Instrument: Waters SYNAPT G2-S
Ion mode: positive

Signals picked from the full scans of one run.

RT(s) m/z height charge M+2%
126 194.081 6.4e3 - -
126 253.155 5.9e3 - -
126 191.107 4.9e3 - -
126 249.110 4.8e3 - -
126 329.154 3.4e3 - -
126 353.084 2.9e3 - -
126 131.086 2.5e3 - -
126 135.044 2.1e3 - -
126 260.149 2.1e3 - -
126 229.085 1.2e3 - -
126 148.112 1.1e3 - -
126 144.102 6.5e2 - -
126 145.065 5.1e2 - -
127 150.091 5.4e3 - -
127 265.155 4.8e3 - -
127 154.123 4.4e3 - -
127 162.092 4.1e3 - -
127 120.081 3.4e3 - -
127 197.117 2.9e3 - -
127 163.112 2.9e3 - -
127 167.107 2.8e3 - -
127 219.101 2.7e3 - -
127 222.111 2.7e3 - -
127 227.128 2.6e3 - -
127 122.060 1.8e3 - -
127 107.086 1.7e3 - -
127 135.117 1.4e3 - -
127 429.207 1.3e3 - -
127 399.161 8.4e2 - -
127 139.075 6.4e2 - -
128 425.178 3.4e3 - -
128 271.060 3.3e3 1 -
128 223.144 3.2e3 - -
128 209.154 3.2e3 - -
128 189.091 1.6e3 - -
128 269.136 1.4e3 - -
128 265.105 1.4e3 - -
128 161.096 1.3e3 - -
128 250.110 8.8e2 - -
128 267.157 7.5e2 - -
128 403.196 4.9e2 - -
129 332.207 5.5e3 - -
129 225.160 5.0e3 - -
129 211.144 4.6e3 - -
129 234.149 3.4e3 - -
129 279.170 2.6e3 - -
129 102.013 2.4e3 - -
129 309.131 1.9e3 - -
129 103.008 1.3e3 - -
129 187.110 9.8e2 - -
129 205.122 9.3e2 - -
131 147.044 5.8e3 - -
131 170.096 2.1e3 - -
131 147.080 1.9e3 - -
131 165.127 1.2e3 - -
131 441.172 8.2e2 - -
131 237.148 5.9e2 - -
132 273.076 8.2e2 - -
132 401.181 7.6e2 - -
132 159.117 7.1e2 - -
132 1083.250 6.6e2 - -
133 252.121 8.2e3 - -
133 239.139 8.1e3 - -
133 198.113 6.8e3 1 -
133 192.102 6.4e3 - -
133 592.297 5.6e3 1 -
133 279.134 5.6e3 - -
133 222.131 4.6e3 - -
133 165.091 4.4e3 - -
133 355.173 3.7e3 - -
133 134.096 3.4e3 - -
133 238.143 3.1e3 - -
133 316.121 2.1e3 - -
133 421.147 1.8e3 - -
133 141.091 1.8e3 - -
133 152.107 1.8e3 - -
133 223.133 1.6e3 - -
133 155.107 1.5e3 - -
133 123.080 1.5e3 - -
133 209.129 1.4e3 - -
133 387.126 1.0e3 - -
133 463.255 9.1e2 - -
133 189.113 8.7e2 - -
133 171.102 7.9e2 - -
133 201.126 7.9e2 - -
133 291.122 5.4e2 - -
133 315.124 5.1e2 - -
134 438.238 7.2e3 - -
134 160.076 5.0e3 - -
134 133.101 3.1e3 - -
134 193.122 3.0e3 - -
134 251.126 2.1e3 - -
134 328.211 2.0e3 - -
134 175.112 1.8e3 - -
134 371.131 1.6e3 - -
134 301.122 1.2e3 - -
134 106.992 4.5e2 - -
135 297.167 5.6e3 - -
135 223.095 4.3e3 - -
135 307.115 3.6e3 - -
135 105.070 1.3e3 - -
135 281.193 1.3e3 - -
135 365.118 1.0e3 - -
135 329.174 1.0e3 - -
135 204.069 7.8e2 - -
135 281.136 6.8e2 - -
135 221.154 6.7e2 - -
136 373.147 4.1e3 - -
136 184.097 3.5e3 - -
136 197.117 2.4e3 - -
136 263.089 1.6e3 - -
136 312.140 8.8e2 - -
136 247.094 7.7e2 - -
136 237.123 7.3e2 - -
137 351.137 4.3e3 1 -
137 268.086 2.5e3 - -
137 306.131 1.9e3 - -
137 153.090 1.5e3 - -
137 342.138 1.4e3 - -
137 383.132 8.5e2 - -
137 265.155 8.1e2 - -
137 283.166 7.8e2 - -
137 349.121 6.5e2 - -
137 339.178 5.2e2 - -
137 221.118 4.5e2 - -
137 144.102 4.1e2 - -
138 357.152 7.6e3 - -
138 267.080 7.4e3 - -
138 373.126 1.1e3 - -
138 293.137 1.1e3 - -
138 311.183 6.8e2 - -
138 345.210 5.4e2 - -
139 239.125 6.1e3 - -
139 327.202 5.6e3 - -
139 269.172 3.2e3 - -
139 181.122 2.3e3 - -
139 249.110 2.1e3 - -
139 121.101 1.5e3 - -
139 337.163 1.0e3 - -
139 504.122 8.1e2 - -
139 193.159 6.6e2 - -
139 249.074 6.2e2 - -
140 282.131 2.1e3 - -
140 242.139 8.7e2 - -
140 283.152 6.8e2 - -
141 163.039 6.9e3 - -
141 123.044 6.9e3 - -
141 174.091 5.7e3 - -
141 278.061 4.9e3 - -
141 399.122 4.8e3 - -
141 447.092 4.5e3 - -
141 450.139 2.9e3 - -
141 121.065 2.4e3 - -
141 328.211 2.3e3 - -
141 162.091 2.0e3 - -
141 188.107 1.6e3 - -
141 107.049 1.6e3 - -
141 333.124 1.3e3 - -
141 221.079 1.0e3 - -
141 305.148 8.8e2 - -
141 219.102 7.9e2 - -
141 261.148 4.0e2 - -
142 326.196 5.3e3 - -
142 211.131 3.0e3 - -
142 293.147 2.2e3 - -
142 223.132 2.0e3 - -
142 267.121 1.9e3 - -
142 311.144 9.8e2 - -
142 325.163 9.7e2 - -
142 237.111 9.5e2 - -
142 328.174 8.8e2 - -
142 133.065 7.5e2 - -
142 226.107 6.8e2 - -
142 159.082 4.2e2 - -
144 351.016 2.5e3 - -
144 369.152 2.4e3 - -
144 275.100 2.1e3 - -
144 267.157 6.6e2 - -
144 162.055 4.6e2 - -
145 180.139 4.5e3 - -
145 109.101 4.3e3 - -
145 425.178 3.2e3 - -
145 212.086 2.6e3 - -
145 193.123 2.6e3 - -
145 230.077 2.6e3 - -
145 348.183 2.4e3 - -
145 151.112 2.1e3 - -
145 123.117 1.8e3 - -
145 246.111 1.3e3 - -
145 424.162 1.3e3 - -
145 337.158 1.2e3 - -
145 299.092 1.1e3 - -
145 168.102 1.1e3 - -
145 442.171 9.8e2 - -
145 271.104 9.6e2 - -
146 175.148 2.1e3 - -
146 297.167 2.0e3 - -
146 427.194 1.8e3 - -
146 135.044 1.8e3 - -
146 207.065 1.8e3 - -
